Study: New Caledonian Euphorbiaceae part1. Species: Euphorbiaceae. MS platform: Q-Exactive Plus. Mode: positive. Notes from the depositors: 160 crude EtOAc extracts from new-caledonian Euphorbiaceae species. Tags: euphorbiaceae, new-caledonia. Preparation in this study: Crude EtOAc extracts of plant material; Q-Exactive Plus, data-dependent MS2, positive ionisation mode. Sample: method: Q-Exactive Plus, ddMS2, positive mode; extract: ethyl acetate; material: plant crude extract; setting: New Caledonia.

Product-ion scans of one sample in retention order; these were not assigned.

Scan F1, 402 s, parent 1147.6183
[323.125,1]
[341.134,15]
[385.124,52]
[386.128,4]
[403.134,2]
[585.301,100]
[586.304,13]

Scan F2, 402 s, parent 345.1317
[69.034,49]
[95.049,57]
[121.064,49]
[137.059,53]
[147.080,100]
[159.080,61]
[173.059,73]
[175.074,69]
[185.059,96]
[185.095,58]
[193.086,50]
[203.070,66]
[213.090,58]
[225.127,90]
[235.110,62]
[253.122,90]
[263.106,47]
[281.116,65]

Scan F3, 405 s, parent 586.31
[84.033,1]
[323.125,3]
[341.137,18]
[342.140,8]
[357.131,1]
[377.832,1]
[385.126,100]
[386.130,36]
[527.714,1]
[586.308,31]

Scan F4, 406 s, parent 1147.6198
[323.125,1]
[341.136,14]
[342.140,1]
[385.126,56]
[386.129,4]
[403.137,1]
[585.304,100]
[586.308,11]

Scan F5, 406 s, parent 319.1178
[69.070,18]
[79.055,20]
[81.070,18]
[97.065,36]
[117.070,18]
[125.060,27]
[133.065,30]
[145.065,24]
[159.044,23]
[171.044,48]
[177.055,100]
[181.101,19]
[189.055,18]
[209.096,31]
[217.049,81]
[227.107,41]
[237.091,21]
[255.102,28]

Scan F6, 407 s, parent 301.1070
[69.034,62]
[79.055,28]
[97.065,78]
[121.065,52]
[143.086,27]
[149.060,58]
[159.081,35]
[177.055,69]
[185.096,27]
[187.076,35]
[199.076,35]
[199.111,34]
[209.096,48]
[213.090,27]
[227.107,33]
[237.091,60]
[255.102,100]
[301.108,31]

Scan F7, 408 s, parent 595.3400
[57.071,5]
[95.086,4]
[137.060,4]
[309.099,3]
[480.217,21]
[481.216,3]
[494.232,6]
[495.240,34]
[496.246,20]
[511.271,70]
[512.274,10]
[513.251,7]
[513.277,5]
[529.282,100]
[530.286,14]
[531.298,45]
[532.300,6]
[571.326,7]

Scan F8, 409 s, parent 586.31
[230.054,1]
[323.122,1]
[331.106,1]
[341.136,12]
[342.140,3]
[367.117,1]
[385.125,100]
[386.128,37]
[387.129,2]
[403.134,2]
[586.306,27]

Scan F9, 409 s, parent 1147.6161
[341.135,7]
[385.125,65]
[386.128,4]
[403.135,1]
[585.302,100]
[586.306,12]

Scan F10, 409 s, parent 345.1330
[69.034,27]
[95.049,33]
[97.029,59]
[109.065,28]
[121.065,58]
[131.086,34]
[147.080,81]
[157.101,28]
[159.080,47]
[169.101,30]
[175.075,100]
[185.096,55]
[193.086,40]
[203.070,46]
[211.112,25]
[213.091,38]
[225.127,39]
[253.122,39]

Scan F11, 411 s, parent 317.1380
[57.034,94]
[95.049,35]
[97.065,20]
[105.070,22]
[109.065,25]
[123.081,22]
[137.060,25]
[139.075,30]
[147.081,21]
[151.075,22]
[163.075,25]
[169.101,23]
[175.075,32]
[187.112,21]
[193.086,100]
[225.127,20]
[255.138,34]
[317.138,90]

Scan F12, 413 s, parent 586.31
[57.071,1]
[59.050,4]
[71.086,2]
[108.050,1]
[115.863,2]
[162.102,1]
[243.099,1]
[284.917,1]
[297.147,1]
[325.142,2]
[335.411,1]
[341.138,7]
[343.153,17]
[385.126,100]
[386.130,31]
[387.142,65]
[403.138,2]
[586.306,20]

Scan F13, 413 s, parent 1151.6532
[325.140,1]
[343.151,10]
[344.156,2]
[385.126,9]
[386.129,5]
[387.141,39]
[388.145,6]
[405.153,1]
[585.304,8]
[586.307,9]
[587.319,100]
[588.322,24]
[589.326,4]

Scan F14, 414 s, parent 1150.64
[341.137,2]
[343.152,13]
[344.156,2]
[385.126,35]
[386.129,9]
[387.142,42]
[388.145,7]
[405.154,1]
[585.304,44]
[586.308,19]
[587.320,100]
[588.323,32]
[589.327,2]

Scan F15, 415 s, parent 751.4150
[122.058,10]
[167.056,14]
[181.071,10]
[239.063,16]
[329.160,9]
[399.189,22]
[441.237,28]
[457.234,100]
[458.201,11]
[485.226,11]
[500.250,26]
[633.311,9]
[634.325,9]
[661.345,11]
[675.361,32]
[676.371,22]
[703.394,44]
[718.418,16]

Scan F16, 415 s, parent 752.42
[167.055,17]
[181.071,15]
[223.069,12]
[239.064,23]
[399.189,26]
[400.194,13]
[441.236,35]
[442.242,13]
[457.234,100]
[458.242,34]
[485.227,15]
[500.249,28]
[634.321,13]
[675.363,30]
[676.369,34]
[703.393,41]
[704.397,31]
[718.416,18]

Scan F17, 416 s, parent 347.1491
[97.029,58]
[97.065,61]
[109.065,27]
[131.086,31]
[135.044,25]
[147.080,56]
[157.101,31]
[159.080,46]
[171.080,35]
[175.075,100]
[185.096,34]
[187.112,40]
[197.096,27]
[203.070,53]
[213.091,27]
[215.107,27]
[227.143,34]
[255.138,37]

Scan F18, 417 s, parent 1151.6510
[343.152,3]
[385.126,1]
[387.142,45]
[388.146,3]
[405.152,2]
[585.306,1]
[586.308,2]
[587.320,100]
[588.323,13]

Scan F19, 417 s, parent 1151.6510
[325.140,1]
[343.151,3]
[387.141,51]
[388.145,12]
[405.151,2]
[587.319,100]
[588.323,47]
[589.325,4]

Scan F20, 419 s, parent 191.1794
[55.055,7]
[67.055,4]
[69.070,23]
[79.055,5]
[81.070,10]
[83.086,16]
[93.070,22]
[95.086,70]
[97.102,10]
[107.086,41]
[109.101,33]
[121.101,81]
[122.104,3]
[123.117,7]
[135.117,63]
[149.132,18]
[163.075,5]
[191.179,100]

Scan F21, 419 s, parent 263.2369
[57.071,17]
[67.055,72]
[69.070,23]
[79.055,13]
[81.070,100]
[83.086,21]
[93.070,22]
[95.086,95]
[107.086,17]
[109.101,62]
[119.086,15]
[121.101,23]
[123.117,29]
[133.101,19]
[147.117,15]
[161.132,13]
[245.226,20]
[263.236,24]

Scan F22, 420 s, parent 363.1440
[69.034,51]
[95.050,63]
[97.065,83]
[109.065,61]
[125.060,46]
[137.060,75]
[153.054,47]
[155.070,60]
[163.076,64]
[177.091,100]
[193.086,92]
[205.086,44]
[213.091,53]
[221.081,74]
[253.122,63]
[271.133,47]
[299.129,46]
[317.138,46]

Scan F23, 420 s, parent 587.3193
[81.071,2]
[159.141,1]
[185.098,2]
[325.139,2]
[343.152,10]
[385.127,2]
[386.131,2]
[387.142,100]
[388.146,11]
[405.150,2]
[587.319,70]

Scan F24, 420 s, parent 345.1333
[95.049,45]
[109.065,41]
[147.080,42]
[175.075,59]
[185.096,50]
[187.075,49]
[203.070,58]
[211.111,48]
[213.091,77]
[225.127,66]
[239.106,40]
[253.122,77]
[255.137,44]
[271.132,47]
[281.117,73]
[299.127,100]
[327.122,49]
[345.133,73]

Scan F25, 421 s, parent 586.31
[111.902,8]
[156.020,8]
[219.113,8]
[230.080,16]
[343.153,10]
[385.127,91]
[386.130,18]
[387.140,60]
[388.199,8]
[403.141,9]
[586.309,100]

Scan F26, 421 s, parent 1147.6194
[341.136,2]
[385.126,12]
[403.138,2]
[541.283,2]
[585.305,100]
[586.309,12]

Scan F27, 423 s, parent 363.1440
[69.034,78]
[95.049,64]
[97.065,89]
[109.065,90]
[137.059,85]
[149.096,49]
[153.055,59]
[155.070,54]
[163.075,56]
[175.075,70]
[177.091,100]
[193.086,82]
[213.091,54]
[221.080,79]
[225.127,62]
[253.122,72]
[271.133,50]
[299.128,62]

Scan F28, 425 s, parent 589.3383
[57.071,100]
[67.055,47]
[69.034,43]
[71.086,78]
[81.070,59]
[85.102,43]
[95.050,48]
[95.086,67]
[137.060,58]
[147.080,55]
[157.101,50]
[161.060,45]
[185.096,60]
[213.091,53]
[241.122,59]
[251.106,47]
[269.117,48]
[315.123,62]

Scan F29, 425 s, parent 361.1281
[69.034,72]
[95.049,57]
[105.070,49]
[109.065,46]
[113.024,79]
[137.060,100]
[157.101,70]
[169.101,56]
[185.096,80]
[201.091,60]
[213.091,58]
[223.111,48]
[241.122,86]
[251.106,45]
[269.117,60]
[297.113,45]
[315.123,98]
[361.128,50]

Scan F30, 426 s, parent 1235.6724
[295.133,2]
[301.105,8]
[317.139,5]
[329.135,3]
[339.121,16]
[351.214,5]
[357.131,56]
[358.135,4]
[383.111,10]
[401.121,13]
[419.133,4]
[567.330,41]
[568.333,6]
[583.325,10]
[611.320,53]
[612.323,7]
[629.331,100]
[630.333,14]

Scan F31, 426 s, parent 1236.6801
[301.105,10]
[317.139,5]
[339.120,22]
[340.123,5]
[351.215,5]
[357.131,65]
[358.134,15]
[383.110,12]
[401.121,15]
[419.131,5]
[567.330,42]
[568.333,20]
[583.325,10]
[611.320,55]
[612.323,27]
[629.330,100]
[630.333,49]
[631.337,5]

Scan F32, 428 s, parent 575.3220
[91.055,54]
[95.049,57]
[105.070,52]
[109.065,75]
[123.044,63]
[123.080,59]
[135.080,52]
[137.060,56]
[175.075,57]
[175.111,54]
[177.055,76]
[191.106,96]
[195.117,52]
[223.111,67]
[241.122,51]
[251.106,100]
[269.117,83]
[279.102,64]

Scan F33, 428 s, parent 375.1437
[91.055,62]
[95.049,74]
[105.070,62]
[109.065,88]
[123.044,62]
[123.080,64]
[135.080,68]
[137.060,56]
[145.065,64]
[147.080,56]
[161.059,100]
[175.076,60]
[177.054,54]
[191.071,65]
[191.107,71]
[223.112,87]
[241.122,61]
[251.106,76]

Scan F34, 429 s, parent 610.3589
[57.071,100]
[95.050,48]
[95.086,65]
[109.065,56]
[137.059,50]
[147.044,79]
[169.086,48]
[179.071,70]
[185.096,53]
[191.070,64]
[197.096,56]
[213.091,50]
[215.106,56]
[223.112,65]
[241.122,54]
[251.106,80]
[269.116,74]
[303.123,57]

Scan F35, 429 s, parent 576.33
[91.055,60]
[93.070,55]
[95.050,81]
[109.065,81]
[123.044,76]
[123.081,78]
[125.060,54]
[135.081,60]
[137.060,72]
[175.075,64]
[177.055,64]
[187.075,56]
[191.070,60]
[191.107,93]
[223.112,83]
[225.127,55]
[251.107,100]
[269.117,71]

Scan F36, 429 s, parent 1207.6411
[315.121,15]
[323.184,3]
[331.154,14]
[343.152,8]
[353.136,40]
[354.139,3]
[371.147,97]
[372.151,7]
[397.126,18]
[415.137,18]
[433.146,3]
[553.315,90]
[554.317,9]
[569.310,15]
[597.305,81]
[598.307,10]
[615.315,100]
[616.318,12]

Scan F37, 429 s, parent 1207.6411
[315.120,15]
[331.154,15]
[343.151,7]
[353.136,47]
[354.139,11]
[371.147,100]
[372.150,25]
[397.126,18]
[415.137,19]
[416.139,5]
[553.314,83]
[554.317,34]
[569.308,15]
[570.312,8]
[597.304,73]
[598.307,31]
[615.314,87]
[616.317,43]

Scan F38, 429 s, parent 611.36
[57.071,100]
[71.086,63]
[81.070,54]
[95.050,51]
[95.086,60]
[109.065,53]
[125.060,64]
[147.044,69]
[179.070,74]
[185.096,54]
[191.071,54]
[197.096,61]
[215.107,54]
[223.111,51]
[241.122,66]
[251.106,69]
[269.116,66]
[303.122,60]

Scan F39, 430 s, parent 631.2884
[57.071,30]
[67.055,41]
[69.071,37]
[71.086,27]
[81.071,55]
[83.086,29]
[85.102,26]
[95.086,100]
[105.070,32]
[189.112,30]
[277.206,27]
[463.284,36]

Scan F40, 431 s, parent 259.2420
[69.070,33]
[81.070,48]
[95.086,81]
[97.102,28]
[107.086,52]
[109.101,70]
[121.101,54]
[123.117,47]
[135.117,52]
[137.132,27]
[149.132,70]
[163.148,98]
[175.148,41]
[177.164,33]
[189.164,64]
[191.179,39]
[203.179,53]
[259.242,100]

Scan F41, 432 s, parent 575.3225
[67.055,80]
[81.070,98]
[93.070,81]
[95.050,76]
[95.086,100]
[105.070,76]
[109.065,87]
[123.044,71]
[123.080,96]
[137.060,85]
[159.081,69]
[177.055,69]
[191.106,92]
[223.112,74]
[241.123,77]
[251.107,79]
[269.117,88]
[297.113,70]

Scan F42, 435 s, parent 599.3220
[95.086,1]
[241.083,1]
[243.101,2]
[256.107,1]
[263.186,1]
[337.143,4]
[355.152,11]
[356.152,1]
[399.143,100]
[400.146,7]
[417.154,2]
[599.321,53]

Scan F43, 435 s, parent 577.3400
[57.071,73]
[71.086,45]
[95.050,47]
[95.086,45]
[133.065,54]
[159.081,59]
[165.092,46]
[175.076,97]
[177.056,56]
[191.071,61]
[197.097,43]
[203.071,64]
[211.112,47]
[225.128,74]
[237.128,56]
[253.123,100]
[263.108,44]
[281.118,54]

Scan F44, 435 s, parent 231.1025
[105.070,13]
[119.085,14]
[129.070,15]
[131.085,12]
[133.101,11]
[142.077,28]
[143.085,21]
[147.080,100]
[157.101,59]
[161.096,27]
[167.085,11]
[171.080,27]
[175.111,19]
[185.096,88]
[189.090,14]
[203.106,22]
[213.090,31]
[231.101,60]

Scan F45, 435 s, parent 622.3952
[57.071,94]
[67.055,61]
[71.086,100]
[91.977,52]
[109.102,42]
[117.985,52]
[137.060,46]
[177.090,49]
[366.073,46]
[532.895,59]

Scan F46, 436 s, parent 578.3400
[57.071,76]
[95.050,54]
[95.086,44]
[131.049,51]
[133.065,60]
[159.081,61]
[175.076,100]
[177.055,67]
[191.071,57]
[197.096,47]
[203.070,64]
[211.112,47]
[225.128,69]
[235.112,51]
[237.128,51]
[239.107,44]
[253.123,81]
[281.117,52]

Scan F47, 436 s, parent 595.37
[57.071,98]
[71.086,46]
[81.070,44]
[95.049,50]
[95.086,44]
[133.065,60]
[159.080,55]
[165.091,42]
[175.076,76]
[191.070,44]
[203.070,47]
[209.132,42]
[211.112,56]
[225.127,72]
[237.128,54]
[253.122,100]
[263.107,42]
[281.117,70]

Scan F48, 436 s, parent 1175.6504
[337.142,2]
[355.152,7]
[399.142,65]
[400.145,5]
[417.155,3]
[599.319,100]
[600.323,13]

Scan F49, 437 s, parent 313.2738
[53.003,2]
[55.055,9]
[57.034,30]
[57.071,100]
[67.055,12]
[69.071,16]
[71.086,64]
[81.070,22]
[83.086,21]
[85.102,42]
[89.060,4]
[95.086,35]
[97.102,9]
[103.076,4]
[109.102,14]
[123.117,6]
[257.248,2]
[313.274,9]

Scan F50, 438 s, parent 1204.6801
[323.126,1]
[341.135,19]
[342.139,4]
[357.130,1]
[385.125,71]
[386.129,16]
[403.137,2]
[613.334,100]
[614.337,49]
[615.340,4]

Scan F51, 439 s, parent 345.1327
[95.050,50]
[121.065,50]
[123.044,46]
[147.080,83]
[159.080,57]
[173.059,71]
[175.075,100]
[185.060,78]
[185.096,56]
[203.070,68]
[211.112,48]
[213.090,47]
[225.127,70]
[235.111,45]
[239.106,50]
[253.121,87]
[263.106,59]
[281.117,59]

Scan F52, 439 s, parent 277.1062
[79.055,41]
[81.070,26]
[97.065,66]
[107.049,36]
[119.085,26]
[121.065,53]
[125.060,37]
[135.043,39]
[143.085,26]
[147.080,100]
[153.054,41]
[157.101,57]
[175.111,40]
[185.096,86]
[193.085,49]
[203.106,30]
[213.091,33]
[231.101,29]

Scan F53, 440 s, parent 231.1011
[123.044,9]
[129.070,13]
[133.101,12]
[142.077,27]
[143.085,19]
[147.080,85]
[157.101,64]
[159.080,9]
[161.096,32]
[167.085,14]
[171.080,26]
[173.060,12]
[175.111,23]
[185.096,100]
[189.091,9]
[203.106,23]
[213.091,42]
[231.101,80]

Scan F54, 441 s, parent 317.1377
[57.034,67]
[95.049,36]
[105.070,40]
[109.065,46]
[117.070,47]
[137.060,53]
[147.080,38]
[151.075,39]
[159.080,33]
[163.075,46]
[175.075,43]
[183.117,30]
[193.086,69]
[211.112,31]
[225.127,31]
[229.122,34]
[271.132,34]
[317.137,100]

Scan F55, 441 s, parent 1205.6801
[323.125,1]
[341.135,22]
[342.139,11]
[343.141,2]
[357.130,1]
[367.114,1]
[385.125,80]
[386.128,41]
[387.131,8]
[403.136,2]
[613.334,84]
[614.337,100]
[615.340,31]
[616.344,2]

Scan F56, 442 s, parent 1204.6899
[323.127,2]
[341.136,20]
[342.140,4]
[385.126,68]
[386.130,17]
[387.132,1]
[403.136,2]
[613.336,100]
[614.339,47]
[615.342,5]

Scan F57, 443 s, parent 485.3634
[81.070,33]
[95.086,73]
[105.070,23]
[107.086,64]
[109.102,78]
[119.086,44]
[121.102,56]
[123.117,24]
[133.101,67]
[135.117,57]
[145.101,22]
[147.117,53]
[149.133,26]
[159.117,28]
[161.132,80]
[173.133,40]
[175.148,100]
[187.148,36]

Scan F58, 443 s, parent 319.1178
[79.055,24]
[81.070,30]
[95.049,25]
[97.065,33]
[125.060,26]
[131.050,19]
[133.065,26]
[145.065,28]
[159.044,31]
[171.044,44]
[177.055,100]
[181.101,21]
[205.049,20]
[209.097,34]
[213.091,20]
[217.050,89]
[227.107,48]
[237.091,22]

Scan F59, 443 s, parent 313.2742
[55.055,8]
[57.034,29]
[57.071,100]
[67.055,15]
[69.071,17]
[71.086,74]
[81.070,25]
[83.086,20]
[85.102,44]
[89.060,7]
[95.086,36]
[97.102,12]
[103.076,6]
[109.102,18]
[123.117,6]
[137.133,3]
[257.247,4]
[313.274,13]

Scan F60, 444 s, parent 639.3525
[57.071,6]
[67.055,2]
[71.086,4]
[81.071,3]
[86.919,1]
[95.086,3]
[109.102,2]
[221.999,2]
[323.126,3]
[341.136,23]
[342.140,2]
[367.116,2]
[385.127,100]
[386.129,7]
[403.137,2]
[620.381,2]
[630.375,2]
[639.349,51]

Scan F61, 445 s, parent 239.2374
[53.003,2]
[55.055,13]
[57.071,100]
[67.055,30]
[69.071,18]
[71.086,61]
[81.070,36]
[83.086,22]
[85.065,3]
[85.102,25]
[89.060,3]
[93.071,2]
[95.086,58]
[97.102,10]
[109.102,20]
[123.117,5]

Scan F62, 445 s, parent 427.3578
[57.071,46]
[69.071,71]
[71.086,44]
[81.070,58]
[83.086,33]
[95.086,100]
[97.102,33]
[107.086,51]
[109.101,57]
[123.117,46]
[133.101,41]
[135.117,37]
[145.101,66]
[147.117,73]
[159.117,57]
[161.132,47]
[241.195,40]
[381.352,60]

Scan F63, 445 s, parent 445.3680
[57.071,39]
[69.071,69]
[71.086,49]
[81.070,69]
[83.086,42]
[95.086,100]
[107.086,67]
[109.102,56]
[119.086,40]
[123.117,52]
[133.102,40]
[145.101,55]
[147.117,62]
[159.117,87]
[161.132,55]
[227.179,37]
[241.195,37]
[381.351,81]

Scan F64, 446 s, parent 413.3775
[57.071,48]
[69.070,64]
[71.086,47]
[81.070,79]
[95.086,83]
[105.070,47]
[107.086,41]
[109.101,54]
[121.101,39]
[133.101,46]
[135.117,37]
[145.101,36]
[147.117,41]
[159.117,100]
[161.132,43]
[173.132,44]
[213.163,43]
[395.367,43]

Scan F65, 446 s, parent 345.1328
[69.034,31]
[95.050,28]
[97.029,46]
[109.065,25]
[121.065,47]
[131.086,34]
[147.081,75]
[157.101,28]
[159.081,41]
[169.101,24]
[171.080,23]
[175.076,100]
[185.096,43]
[193.086,35]
[203.070,42]
[213.091,35]
[225.128,39]
[253.122,47]

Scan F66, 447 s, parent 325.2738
[57.071,93]
[67.055,34]
[69.070,20]
[71.086,99]
[81.070,61]
[83.086,14]
[93.070,19]
[95.086,41]
[97.102,10]
[109.101,20]
[121.101,34]
[123.081,10]
[123.117,19]
[135.117,10]
[141.127,41]
[169.159,26]
[183.138,100]
[251.237,10]

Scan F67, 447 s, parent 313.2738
[55.055,9]
[57.034,29]
[57.071,100]
[67.055,13]
[69.071,16]
[71.086,74]
[81.070,25]
[83.086,20]
[85.102,42]
[89.060,6]
[90.055,4]
[95.086,37]
[97.102,11]
[103.076,5]
[109.102,19]
[123.117,6]
[257.247,3]
[313.275,11]

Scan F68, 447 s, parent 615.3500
[81.071,1]
[89.060,9]
[95.086,1]
[107.086,1]
[109.102,2]
[135.079,1]
[325.144,5]
[343.151,26]
[344.157,2]
[359.145,2]
[369.133,2]
[385.128,5]
[386.129,12]
[387.141,100]
[388.147,7]
[405.155,1]
[615.350,76]

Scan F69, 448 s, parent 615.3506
[81.071,1]
[97.065,1]
[147.081,1]
[185.097,1]
[325.140,3]
[343.151,23]
[344.155,7]
[359.147,2]
[387.141,100]
[388.145,29]
[405.154,2]
[615.350,58]

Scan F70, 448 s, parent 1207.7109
[325.141,1]
[343.151,12]
[385.126,3]
[386.129,2]
[387.141,43]
[388.145,4]
[613.334,2]
[614.339,3]
[615.350,100]
[616.353,16]
[617.357,1]

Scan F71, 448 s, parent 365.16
[57.071,100]
[69.070,39]
[71.086,58]
[81.070,48]
[91.055,23]
[93.070,22]
[95.086,59]
[97.065,79]
[109.065,27]
[109.101,23]
[147.080,40]
[187.112,32]
[205.122,29]
[215.107,36]
[227.143,22]
[233.117,28]
[301.145,36]
[319.155,22]

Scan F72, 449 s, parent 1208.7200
[325.139,1]
[343.151,15]
[344.154,3]
[387.141,50]
[388.145,12]
[405.152,1]
[614.338,1]
[615.350,100]
[616.354,50]
[617.356,6]

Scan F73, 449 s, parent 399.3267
[69.071,7]
[81.070,13]
[83.050,7]
[95.086,14]
[97.065,87]
[105.070,73]
[107.086,8]
[109.065,100]
[109.102,14]
[119.086,8]
[121.102,12]
[123.081,10]
[127.112,8]
[133.101,11]
[135.117,10]
[147.117,9]
[149.133,6]
[161.132,8]

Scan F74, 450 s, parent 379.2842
[55.055,16]
[57.070,10]
[67.055,83]
[69.070,26]
[79.055,16]
[81.070,100]
[83.086,17]
[91.055,9]
[93.070,23]
[95.086,95]
[97.101,10]
[105.070,9]
[107.086,17]
[109.101,47]
[119.086,11]
[121.101,16]
[123.117,18]
[133.101,12]
